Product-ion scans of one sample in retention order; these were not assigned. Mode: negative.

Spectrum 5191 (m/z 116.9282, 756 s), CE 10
                  mz    RelativeIntensity
            116.9287                  999
             99.9260                  675

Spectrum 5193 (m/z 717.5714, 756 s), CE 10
                  mz    RelativeIntensity
            717.5710                  999
            699.4493                  160
            675.5751                  151
            673.5651                   50
            673.5450                   39
            627.5339                  111
            627.5182                   75
            604.1724                  171
            513.3857                   66
            510.7002                   41
            396.9070                   72
            383.1935                   69
            268.2070                   47

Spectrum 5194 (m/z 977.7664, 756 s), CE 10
                  mz    RelativeIntensity
            977.7600                  893
            960.7531                  347
            954.8049                  285
            895.4131                  194
            824.9939                  530
            812.0934                  255
            810.7647                  999
            729.7455                  285
            721.9808                  153
            556.0099                  377
            313.2327                  581
            283.2664                  316

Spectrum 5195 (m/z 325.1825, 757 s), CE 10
                  mz    RelativeIntensity
            325.1843                  999
            323.0000                   82
            283.9105                   53
            257.0830                  174
            256.8004                  213
            243.1990                  128
            215.0299                   96
            202.9923                  252
            189.1327                  103
            183.0102                  291
            169.8567                   89
            149.0821                   57

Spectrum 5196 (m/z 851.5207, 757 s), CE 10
                  mz    RelativeIntensity
            851.5237                  988
            843.3532                  270
            842.3281                  180
            835.4999                  561
            834.5361                  730
            834.5038                  618
            833.5195                  922
            833.0828                  213
            768.6957                  741
            767.7714                  337
            740.7695                  303
            717.2330                  438
            691.7663                  247
            669.7692                  180
            630.7852                  180
            608.9503                  236
            589.4197                  314
            587.3999                  213
            462.1547                  225
            442.0987                  292
            364.8523                  213
            189.0576                  999

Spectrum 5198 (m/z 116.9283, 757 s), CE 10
                  mz    RelativeIntensity
            116.9276                  999
            113.1017                  136
            101.9115                  115
             99.9272                  645
             88.1182                  135
             77.9821                  230

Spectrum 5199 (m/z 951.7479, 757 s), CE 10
                  mz    RelativeIntensity
            951.7430                  999
            905.7277                  241
            882.2696                   72
            799.1319                  103
            790.6393                  103
            689.5329                  241
            561.7638                  128
            281.2492                  261

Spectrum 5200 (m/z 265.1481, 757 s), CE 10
                  mz    RelativeIntensity
            265.1465                  999
            256.8408                  144
            195.0620                  144
             96.9605                  514

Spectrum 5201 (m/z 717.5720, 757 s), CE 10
                  mz    RelativeIntensity
            717.5718                  999
            701.5388                  163
            701.0330                   74
            673.4853                   74
            636.7510                   89
            629.5605                  186
            628.5263                  310
            628.5109                  100
            627.5374                  209
            627.5180                  636
            602.6588                   66
            474.1586                  101
            427.8839                  353
            404.1237                   85
            381.1977                   93
            354.0731                  225

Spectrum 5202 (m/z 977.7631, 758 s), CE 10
                  mz    RelativeIntensity
            977.7631                  999
            933.6956                  337
            874.1748                  926
            779.5072                  400
            723.0877                  369
            628.4647                  242
            181.0896                  453

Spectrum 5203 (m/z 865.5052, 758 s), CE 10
                  mz    RelativeIntensity
            865.5038                  999
            821.6926                  184
            820.8136                  125
            818.5731                   98
            796.7427                  300
            619.5174                  345
            328.2352                   67
            327.2416                  340
            283.2400                  130
            282.7379                   63
            151.0408                   94

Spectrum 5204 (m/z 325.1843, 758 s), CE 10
                  mz    RelativeIntensity
            325.1845                  999
            301.2059                  106
            299.2620                  160
            297.0797                   70
            254.1015                   60
            189.9393                   37
            183.0134                  151
            166.0363                   39
            155.9883                  104

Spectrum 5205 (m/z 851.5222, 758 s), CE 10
                  mz    RelativeIntensity
            851.5196                  999
            836.5099                   65
            835.5280                   69
            835.5029                  277
            834.5125                  433
            834.4877                  121
            833.5295                  350
            833.5111                  692
            806.7961                   82
            805.5471                   91
            726.9474                  182
            639.6490                  186
            635.2315                  112
            620.2857                  169
            614.3577                  355
            596.2242                  143
            426.9974                   61
            330.8905                   69
            132.1178                   82

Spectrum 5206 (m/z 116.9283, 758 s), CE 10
                  mz    RelativeIntensity
            116.9285                  999

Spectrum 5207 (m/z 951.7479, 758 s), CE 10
                  mz    RelativeIntensity
            951.7474                  999
            887.7292                  184
            870.1276                  117
            746.6788                  273
            677.4772                  117
            562.8060                  245
            460.8112                  184
            315.2518                  145
            296.2081                  128
            283.2620                  117
            266.2178                  228
            255.2309                  228
            235.1284                  212

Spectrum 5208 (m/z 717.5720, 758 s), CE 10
                  mz    RelativeIntensity
            717.5697                  999
            697.9767                   70
            673.5651                  131
            652.1635                  427
            648.6216                  126
            629.5233                  156
            628.5170                  161
            627.5447                  312
            627.5253                  576
            627.5137                  262
            519.3256                  211
            413.9668                  161
            385.7310                   90
            348.7336                  256
            338.8586                  161
            325.1826                  161
            301.0063                  206

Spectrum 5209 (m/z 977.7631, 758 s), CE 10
                  mz    RelativeIntensity
            977.7724                  999
            880.6633                  381
            822.4299                  381
            573.4379                  283
            504.6970                  762
            461.7550                  344
            396.0599                  185
            329.2355                  455
            281.2416                  357
            253.0067                  320

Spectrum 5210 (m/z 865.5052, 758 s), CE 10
                  mz    RelativeIntensity
            865.5020                  999
            821.4836                  475
            622.8810                  360
            563.5504                   80
            464.2284                  345
            459.7140                  165
            338.1605                  225
            327.2367                  480
            283.2380                   80

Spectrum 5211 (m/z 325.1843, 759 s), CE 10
                  mz    RelativeIntensity
            325.1862                  227
            299.1069                  448
            285.1317                  255
            281.1503                  214
            249.2511                  234
            198.2409                  179
            184.0673                  193
            183.0117                  999
            119.0515                  338

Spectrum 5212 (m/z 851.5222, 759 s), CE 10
                  mz    RelativeIntensity
            851.5114                  290
            849.6148                  109
            836.5075                   89
            835.5278                  109
            834.5288                  761
            834.5063                  229
            833.5153                  999
            809.3539                  105
            807.7571                  101
            779.3795                   82
            736.3711                   85
            723.2053                  245
            693.7586                  128
            647.8480                  183
            446.4147                   74
            347.0713                  136
            331.0386                  113

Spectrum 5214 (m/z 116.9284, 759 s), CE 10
                  mz    RelativeIntensity
            116.9320                  290
            116.9280                  999
             97.9428                  131
             77.9152                  226
             55.0013                  166
             53.9320                  237

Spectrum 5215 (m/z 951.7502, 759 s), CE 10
                  mz    RelativeIntensity
            951.7548                  999
            929.0703                  159
            897.0938                  227
            893.8378                  249
            756.3172                  170
            712.3928                  419
            608.8052                  635
            583.0578                  419
            569.4554                  215
            499.7441                  431
            333.7195                  170
            281.2456                  363
            255.1961                  419
            180.0777                  318
            108.1043                  215

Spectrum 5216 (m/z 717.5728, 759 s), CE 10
                  mz    RelativeIntensity
            717.5701                  999
            701.5449                   58
            673.5674                   80
            631.5241                  123
            628.5364                   54
            628.5131                  101
            627.5165                  572
            551.7704                   80
            228.0883                  141
             70.9162                   58

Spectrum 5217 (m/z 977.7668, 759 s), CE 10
                  mz    RelativeIntensity
            977.7640                  999
            970.8961                  107
            868.5182                  140
            847.5518                   81
            784.9297                  107
            728.5885                   91
            524.7806                  204

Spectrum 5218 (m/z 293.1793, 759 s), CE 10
                  mz    RelativeIntensity
            293.1763                  999
            265.0547                  300
            238.2236                   93
            233.1018                  127
            153.0117                  100

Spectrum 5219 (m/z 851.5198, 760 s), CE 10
                  mz    RelativeIntensity
            851.5190                  999
            836.5233                  253
            835.5284                  232
            835.5070                  332
            834.5129                  348
            833.6208                  171
            833.5318                  121
            833.5121                  217
            669.1464                  228
            622.3696                  278
            256.2373                  215

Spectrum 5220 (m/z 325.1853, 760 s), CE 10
                  mz    RelativeIntensity
            325.1848                  999
            254.9146                   65
            185.0067                  108
            183.0200                  643
            183.0111                  243
            119.0528                  125
             98.0239                   90

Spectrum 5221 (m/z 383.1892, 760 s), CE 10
                  mz    RelativeIntensity
            383.1924                  999
            319.1385                  482
            307.1265                  415
            290.9611                  190
            139.0532                  246
            132.0578                  246
            116.9276                  672
            113.0900                  336

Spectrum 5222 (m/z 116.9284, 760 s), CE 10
                  mz    RelativeIntensity
            116.9280                  999
             99.9233                  227

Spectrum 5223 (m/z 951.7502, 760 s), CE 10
                  mz    RelativeIntensity
            951.7491                  999
            934.7164                  279
            904.7455                  131
            904.7235                  188
            892.6467                   80
            886.7147                  171
            885.5649                   91
            814.5872                  188
            760.8102                  154
            701.9097                  222
            332.6724                   91
            281.2419                  114

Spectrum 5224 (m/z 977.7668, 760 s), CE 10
                  mz    RelativeIntensity
            977.7807                  572
            977.7600                  999
            935.5850                  153
            822.6049                  231
            788.8279                  244
            755.0172                   66
            721.5602                  281
            599.8307                   70
            598.6935                   66
            341.2143                   87
            332.8438                  145
            281.2419                  112

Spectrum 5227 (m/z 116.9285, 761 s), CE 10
                  mz    RelativeIntensity
            116.9290                  999
            103.9065                   85
            101.9834                   80
             99.9253                  378
             83.9316                  135
             81.1060                   93
             63.0058                  251

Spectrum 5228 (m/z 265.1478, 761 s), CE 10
                  mz    RelativeIntensity
            265.1478                  999
            250.8358                  289
            250.0316                  181
            224.0932                  233
            203.0684                   59
            198.0752                  115
            167.8779                  148
             96.9600                  129

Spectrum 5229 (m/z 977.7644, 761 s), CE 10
                  mz    RelativeIntensity
            977.7722                  999
            961.3301                   90
            959.6237                   96
            869.9401                  108
            865.0726                  209
            833.9866                  155
            826.4691                  161
            818.4165                  167
            815.0552                  233
            776.7668                  370
            752.9755                  167
            663.1835                  191
            548.1520                  209
            357.2047                  125
            213.9355                  281

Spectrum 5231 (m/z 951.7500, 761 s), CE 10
                  mz    RelativeIntensity
            951.7555                  999
            948.1378                  107
            884.0628                  113
            740.3053                  126
            728.9205                  409
            568.4647                   94
            460.2107                   88
            452.4156                  126
            446.7813                  201
            331.2018                  164
            289.1773                   88
            282.2654                  220
            256.2317                  390
             67.9302                  144

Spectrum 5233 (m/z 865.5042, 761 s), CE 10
                  mz    RelativeIntensity
            865.5101                  999
            865.4930                  713
            849.6594                   86
            799.0576                  195
            703.6786                  109
            656.2657                  326
            639.5674                   86
            632.7305                  155
            556.0894                  149
            555.2711                  120
            481.2323                  418
            387.3421                  172
            340.8748                   86
            328.2368                  223
            327.2353                  263
            283.2693                  447
            274.8811                  160
            223.1321                  189

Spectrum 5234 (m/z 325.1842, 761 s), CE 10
                  mz    RelativeIntensity
            325.1831                  999
            298.0678                  197
            291.1993                  240
            283.2655                   65
            279.2511                  140
            197.0237                  245
            183.0122                  284
            178.0117                  179
            150.9314                  380
            112.9831                  131

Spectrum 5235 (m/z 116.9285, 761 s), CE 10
                  mz    RelativeIntensity
            116.9280                  999
             99.9254                  534
             74.3539                  767
             62.4817                  674
             62.1943                  465

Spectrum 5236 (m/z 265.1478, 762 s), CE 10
                  mz    RelativeIntensity
            265.1459                  999
            240.0896                  286
            151.0151                   91
             98.9533                  213
             96.9598                  213

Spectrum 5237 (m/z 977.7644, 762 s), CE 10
                  mz    RelativeIntensity
            977.7748                  999
            959.6339                   87
            936.1447                   76
            935.7390                   87
            933.7609                   87
            931.7375                  209
            896.7534                  184
            880.3859                  331
            797.4467                   76
            687.0268                   76
            585.6471                  117
            384.9387                  184
            328.2148                   71
            314.0788                   97

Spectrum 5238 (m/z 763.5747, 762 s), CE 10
                  mz    RelativeIntensity
            763.5831                  612
            763.5708                  343
            720.5739                   49
            719.5561                  110
            718.6068                  140
            718.5737                  865
            717.5929                  196
            717.5712                  999
            716.7333                   71
            701.5274                   52
            699.3934                   81
            629.5253                  194
            627.5163                   65
            575.1111                  126
            551.3597                   91
            536.9089                  142
            528.3837                   65
            527.4382                  116
            489.1414                  175
            463.2781                  103
            393.0535                   71
            342.8711                   49

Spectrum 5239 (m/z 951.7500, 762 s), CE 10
                  mz    RelativeIntensity
            933.7268                  522
            774.3533                  999
            442.8255                  908

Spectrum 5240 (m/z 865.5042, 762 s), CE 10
                  mz    RelativeIntensity
            865.5103                  999
            865.4930                  772
            821.7730                  297
            819.6368                  431
            716.6903                  211
            684.9479                  268
            653.2619                  249
            595.3802                  364
            327.2412                  526
            197.1129                  335
            187.0968                  153
            147.1175                  699

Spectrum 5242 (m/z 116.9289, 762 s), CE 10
                  mz    RelativeIntensity
            116.9279                  999
            101.9226                  129
             99.9240                  155
             69.0209                  190

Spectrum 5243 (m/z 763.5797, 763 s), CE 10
                  mz    RelativeIntensity
            763.5768                  999
            748.1190                   39
            719.5750                  212
            718.5840                   71
            718.5684                  118
            717.5914                  175
            717.5735                  337
            717.5592                   96
            679.3755                   48
            675.5238                   46
            665.4112                   78
            650.6365                   73
            644.9161                   36
            630.5453                   43
            630.5272                   36
            627.5339                  240
            627.5135                  224
            572.3100                   71
            257.1709                   46
            253.2206                   96
            125.0965                  103
            111.8863                   48

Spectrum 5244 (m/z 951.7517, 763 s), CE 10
                  mz    RelativeIntensity
            951.7431                  875
            937.7227                  177
            904.7431                  999
            841.0281                  303
            767.0481                  480
            761.3219                  202
            734.5755                  670
            727.0434                  215
            716.0113                  379
            666.8149                  316
            654.8245                  228
            542.9584                  329
            479.2057                  455
            408.2314                  480
            357.2061                  405
            311.2352                  468
            293.2042                  291
            263.9240                  303
            222.1249                  822

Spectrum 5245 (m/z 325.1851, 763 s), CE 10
                  mz    RelativeIntensity
            311.2509                  489
            295.7936                  489
            293.2297                  333
            247.0072                  198
            184.0178                  281
            183.0126                  999
            155.9857                  312
            134.0370                  510
            125.0716                  260
            102.9355                  302

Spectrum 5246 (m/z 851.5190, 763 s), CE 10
                  mz    RelativeIntensity
            851.5209                  999
            833.5083                  172
            749.1097                  147
            699.4688                  400
            628.1896                  335
            499.2297                  531
            259.1817                  172
            256.9038                  245

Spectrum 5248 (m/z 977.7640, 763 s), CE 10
                  mz    RelativeIntensity
            977.7654                  999
            907.1561                   96
            747.3298                  276
            696.3521                  303
            557.3492                  175
            215.1490                  186

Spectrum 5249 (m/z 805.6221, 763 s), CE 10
                  mz    RelativeIntensity
            805.6258                  999
            788.6420                  149
            761.6274                  505
            760.6206                  663
            759.6613                  101
            759.6208                  500
            674.5283                  130
            629.5252                  178
            628.5433                  178
            627.5227                  101
            577.3248                   72
            520.9319                  135
            476.2791                  159
            336.8751                  101
            260.9141                  202
            145.0504                  115
             78.8720                   72

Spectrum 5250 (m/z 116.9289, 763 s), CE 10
                  mz    RelativeIntensity
            116.9261                  999

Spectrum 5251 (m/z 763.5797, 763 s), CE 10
                  mz    RelativeIntensity
            763.5781                  999
            719.5707                  504
            718.5734                  499
            718.5576                  107
            717.5958                  743
            717.5715                  461
            702.5510                  201
            699.5585                  114
            679.6851                  144
            674.5186                   87
            648.8634                  326
            630.5165                  133
            629.4958                   80
            628.5214                  189
            627.5237                  299
            611.4435                  136
            578.1645                   95
            560.2385                  242
            477.2435                  117
            451.3529                  102
            419.7793                  136
            395.2505                   95

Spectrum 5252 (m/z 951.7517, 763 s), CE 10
                  mz    RelativeIntensity
            951.7437                  999
            905.7442                  190
            748.6492                  121
            696.2068                  133
            638.9351                   86
            566.0029                  236
            496.6522                  202
            367.8588                  323
            331.1919                   81
             66.0142                   81

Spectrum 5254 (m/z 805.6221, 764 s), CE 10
                  mz    RelativeIntensity
            805.6296                  457
            805.6151                  188
            763.6249                  129
            761.6474                  454
            760.6677                  142
            760.6212                  224
            759.6131                  197
            736.5181                  210
            728.4658                  136
            724.3373                  224
            629.5306                  346
            628.5713                  291
            628.5319                  129
            628.5161                  230
            627.5455                  498
            627.5259                  999
            535.3903                  224
            431.0858                  556
            280.2401                  122

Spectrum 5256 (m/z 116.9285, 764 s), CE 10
                  mz    RelativeIntensity
            116.9295                  999
            116.9254                  547
            111.8678                  245
             92.1211                  322
             74.0606                  657
             54.0140                  567

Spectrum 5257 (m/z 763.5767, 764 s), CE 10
                  mz    RelativeIntensity
            763.5787                  197
            719.5672                  441
            718.6755                  368
            718.6334                  118
            718.5983                  325
            718.5745                  487
            717.5834                  999
            717.5652                  577
            701.5259                  205
            664.8055                   90
            628.5311                  146
            628.5143                  111
            627.5676                   87
            627.5541                  142
            627.5208                  561
            627.5086                  280
            610.8130                  195
            537.1923                  309
            379.0347                  125
            299.0612                   97
            215.1259                   87
            177.9832                  320

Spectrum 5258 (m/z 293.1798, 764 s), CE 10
                  mz    RelativeIntensity
            279.0648                  482
            227.0870                  883
            212.0914                  449
            200.0480                  626
            185.0686                  690
            183.0140                  999
            183.0081                  578
            160.0608                  337
            138.1835                  241
             96.9597                  674

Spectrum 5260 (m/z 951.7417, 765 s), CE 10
                  mz    RelativeIntensity
            951.7419                  999
            951.7286                  778
            936.4961                  245
            907.7562                  271
            906.7340                  245
            904.7355                  232
            791.2356                  193
            746.7022                  284
            546.8524                  245
            331.1949                  567

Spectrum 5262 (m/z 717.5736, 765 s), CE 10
                  mz    RelativeIntensity
            717.5709                  999
            715.8848                   57
            702.5372                  104
            674.6095                   57
            657.5488                  178
            635.7913                  104
            628.9791                   91
            628.8138                   57
            628.5575                   77
            627.5194                  148
            604.7526                   54
            548.7707                  128
            481.0282                  121
            406.0173                   64
            284.2782                   57

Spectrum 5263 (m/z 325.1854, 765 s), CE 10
                  mz    RelativeIntensity
            325.1849                  999
            311.3581                   69
            280.2310                   75
            255.0485                   61
            249.7172                   40
            184.0149                   40
            183.0130                  597
            100.9354                   64

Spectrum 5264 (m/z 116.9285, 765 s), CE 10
                  mz    RelativeIntensity
            116.9265                  999
             99.9270                  616

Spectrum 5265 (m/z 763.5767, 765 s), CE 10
                  mz    RelativeIntensity
            763.5840                  276
            763.5710                  255
            725.3380                   81
            722.1760                  176
            719.5954                  173
            719.5706                  144
            718.6156                  203
            718.5884                  266
            718.5685                  712
            717.6137                  113
            717.5787                  363
            717.5693                  999
            695.6047                  225
            674.3937                   68
            628.5413                  157
            628.5251                  200
            627.5232                  473
            229.9481                   68
            163.1120                  455
            159.0208                  270
             94.0224                  144

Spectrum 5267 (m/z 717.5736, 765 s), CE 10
                  mz    RelativeIntensity
            717.5768                  999
            712.0261                   96
            656.1986                  261
            628.5479                  332
            628.5298                   96
            627.5339                  970
            627.5158                  255
            605.9244                   96
            568.7523                  153

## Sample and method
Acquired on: Waters SYNAPT G2-S
